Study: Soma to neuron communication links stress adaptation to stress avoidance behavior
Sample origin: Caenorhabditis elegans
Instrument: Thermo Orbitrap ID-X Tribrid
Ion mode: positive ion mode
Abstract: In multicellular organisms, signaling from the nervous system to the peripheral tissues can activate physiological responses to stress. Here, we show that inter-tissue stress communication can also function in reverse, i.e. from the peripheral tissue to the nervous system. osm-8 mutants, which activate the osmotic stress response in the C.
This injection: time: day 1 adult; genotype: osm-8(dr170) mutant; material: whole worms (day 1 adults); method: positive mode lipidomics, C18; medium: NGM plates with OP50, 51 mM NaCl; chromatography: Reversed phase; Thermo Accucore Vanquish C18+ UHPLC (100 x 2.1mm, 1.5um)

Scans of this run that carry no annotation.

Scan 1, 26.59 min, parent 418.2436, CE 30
54.5887 38
56.5448 34
59.0603 36
70.2683 38
80.7263 43
88.1118 100
88.4211 41
105.3458 32
167.6104 39
249.9774 37

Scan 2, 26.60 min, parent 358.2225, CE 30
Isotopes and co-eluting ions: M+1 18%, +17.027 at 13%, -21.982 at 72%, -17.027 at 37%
59.0604 74
88.1121 100
119.0370 79
225.1579 69
352.8589 65

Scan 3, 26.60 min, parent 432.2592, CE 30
74.0960 52
88.1119 100
105.0970 39
123.8948 48
154.9132 48
275.7362 41
294.1104 48
300.9367 51
306.1422 40

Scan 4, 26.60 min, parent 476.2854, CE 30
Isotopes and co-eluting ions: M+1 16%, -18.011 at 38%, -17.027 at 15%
88.1121 100
108.0917 84
243.2491 79
264.0416 89

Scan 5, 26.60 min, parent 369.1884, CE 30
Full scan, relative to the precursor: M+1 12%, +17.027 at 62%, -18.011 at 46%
51.3023 94
54.6521 92
123.0416 100
129.5117 87
153.6505 92
162.6738 94
204.0458 88
224.9947 87

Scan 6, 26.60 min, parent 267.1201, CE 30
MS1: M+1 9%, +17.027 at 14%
59.4069 43
59.4106 40
65.4912 44
68.1180 46
87.3241 43
93.4974 41
108.7110 51
169.0874 48
185.9816 41
215.6851 38
267.1207 100

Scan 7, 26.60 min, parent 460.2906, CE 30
56.0585 81
63.0475 84
97.0655 93
119.0853 95
124.9330 81
252.1763 100
357.8289 82
380.2672 94
445.8876 99
453.9690 91

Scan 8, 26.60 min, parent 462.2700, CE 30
59.0604 68
87.8774 60
88.1119 100
139.1120 62
292.2967 79
447.7986 67

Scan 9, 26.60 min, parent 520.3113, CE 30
83.0808 80
85.9764 71
88.1122 100
119.8408 80

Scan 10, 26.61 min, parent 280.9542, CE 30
104.9919 100
149.0232 15
175.0582 14

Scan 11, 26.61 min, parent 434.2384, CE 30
57.3225 73
59.0604 100
238.3083 71
320.0767 74
410.0769 70

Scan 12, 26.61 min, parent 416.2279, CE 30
57.9358 81
59.0605 100
68.9992 72
88.1119 100
130.1157 100
136.9444 95

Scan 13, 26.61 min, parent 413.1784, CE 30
59.0605 100
215.7926 97
244.8347 76
260.7798 79

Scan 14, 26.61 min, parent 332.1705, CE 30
88.1124 100
104.9020 72
146.0912 77
164.9200 83

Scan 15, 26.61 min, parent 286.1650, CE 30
53.0855 96
57.8838 95
68.4960 92
132.1149 100
140.3862 88
145.2925 99

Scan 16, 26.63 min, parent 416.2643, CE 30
50.2407 42
52.3178 47
54.2719 44
59.0603 49
63.1275 45
88.1118 100
127.9149 48
161.6361 42

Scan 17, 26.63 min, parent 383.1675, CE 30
123.0423 100
297.2135 71
319.3581 72

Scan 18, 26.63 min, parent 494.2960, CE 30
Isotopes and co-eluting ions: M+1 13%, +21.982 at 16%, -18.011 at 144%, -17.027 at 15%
53.3469 100
62.4477 92
64.4005 87
70.4358 96
90.8878 86
104.1777 99
205.6707 93

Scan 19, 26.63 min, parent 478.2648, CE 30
53.0846 77
59.0603 92
67.0545 87
97.0650 100
406.3610 95

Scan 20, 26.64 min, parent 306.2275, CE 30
53.4326 64
74.8747 72
80.4973 83
86.0648 75
86.2113 73
126.7274 68
134.3333 69
164.9209 100

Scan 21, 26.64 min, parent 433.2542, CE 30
59.0602 100
88.1122 35
279.8593 28
370.9185 32

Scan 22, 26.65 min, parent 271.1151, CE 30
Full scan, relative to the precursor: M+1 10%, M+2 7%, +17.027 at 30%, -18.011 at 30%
75.9272 75
111.8469 71
149.1322 70
271.1131 100

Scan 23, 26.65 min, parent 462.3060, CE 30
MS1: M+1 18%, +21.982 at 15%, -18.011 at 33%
204.1964 96
314.3216 97
320.8095 96
378.6769 100

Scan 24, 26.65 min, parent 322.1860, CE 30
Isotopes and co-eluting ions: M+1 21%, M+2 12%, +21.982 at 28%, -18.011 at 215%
51.9201 84
69.6395 79
71.6137 82
96.1799 75
96.6460 82
110.0465 87
131.2741 81
155.4685 73
166.4100 100

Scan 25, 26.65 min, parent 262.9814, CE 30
104.9918 100
132.1380 33
149.0978 15
164.9204 17

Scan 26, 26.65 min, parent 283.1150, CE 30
104.9922 100
109.9570 35
167.0789 33
209.0778 43
283.1170 49

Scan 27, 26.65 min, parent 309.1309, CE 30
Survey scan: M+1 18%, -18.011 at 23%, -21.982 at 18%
53.7717 38
129.9962 37
309.1300 100

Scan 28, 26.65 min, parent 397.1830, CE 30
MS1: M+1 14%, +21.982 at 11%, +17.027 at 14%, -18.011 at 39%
88.7538 79
177.4449 65
308.6782 60
397.1822 100

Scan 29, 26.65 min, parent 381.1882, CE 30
50.8913 33
52.7152 31
56.5290 32
58.6189 32
66.8125 33
72.1382 36
93.6589 35
208.1865 40
245.1387 36
381.1896 100

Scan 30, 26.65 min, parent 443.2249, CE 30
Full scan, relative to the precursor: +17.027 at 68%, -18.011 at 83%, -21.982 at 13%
66.9848 90
116.1016 77
142.9422 94
277.9918 93
313.2465 90
368.6894 100

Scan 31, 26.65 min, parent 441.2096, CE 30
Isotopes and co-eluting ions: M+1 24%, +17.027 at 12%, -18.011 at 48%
128.3413 86
153.2559 100

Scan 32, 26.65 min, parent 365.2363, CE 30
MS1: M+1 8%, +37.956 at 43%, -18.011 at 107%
59.0603 100
72.0821 47
218.2165 44
221.8049 46

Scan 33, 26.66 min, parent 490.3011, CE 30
59.0603 85
103.9607 100
104.0085 97
164.0967 90
214.1314 81
380.9048 85
405.8689 79

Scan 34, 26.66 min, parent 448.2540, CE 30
64.0575 37
88.1121 100
204.9196 36
372.0344 32

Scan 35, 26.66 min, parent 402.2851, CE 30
71.4227 36
88.1118 100
94.5047 37
102.2156 40

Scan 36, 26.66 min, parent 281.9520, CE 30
50.9074 18
58.8163 20
76.3400 18
90.4946 17
104.9922 100
138.2482 18
162.3438 18

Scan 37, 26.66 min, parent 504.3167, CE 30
88.1124 100
112.1030 60
313.8422 66
410.0047 52

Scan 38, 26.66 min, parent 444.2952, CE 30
88.1120 100
155.1050 83
200.1045 75
363.9153 88

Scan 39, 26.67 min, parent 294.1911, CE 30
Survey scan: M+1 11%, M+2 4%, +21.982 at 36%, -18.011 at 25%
102.4288 92
152.7928 82
209.1608 87
216.6680 98
217.2613 90
218.6806 100

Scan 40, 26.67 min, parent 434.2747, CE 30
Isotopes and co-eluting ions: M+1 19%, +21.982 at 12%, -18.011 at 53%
59.0601 83
80.0318 49
88.1118 85
97.0648 100
257.2642 59
320.2834 61
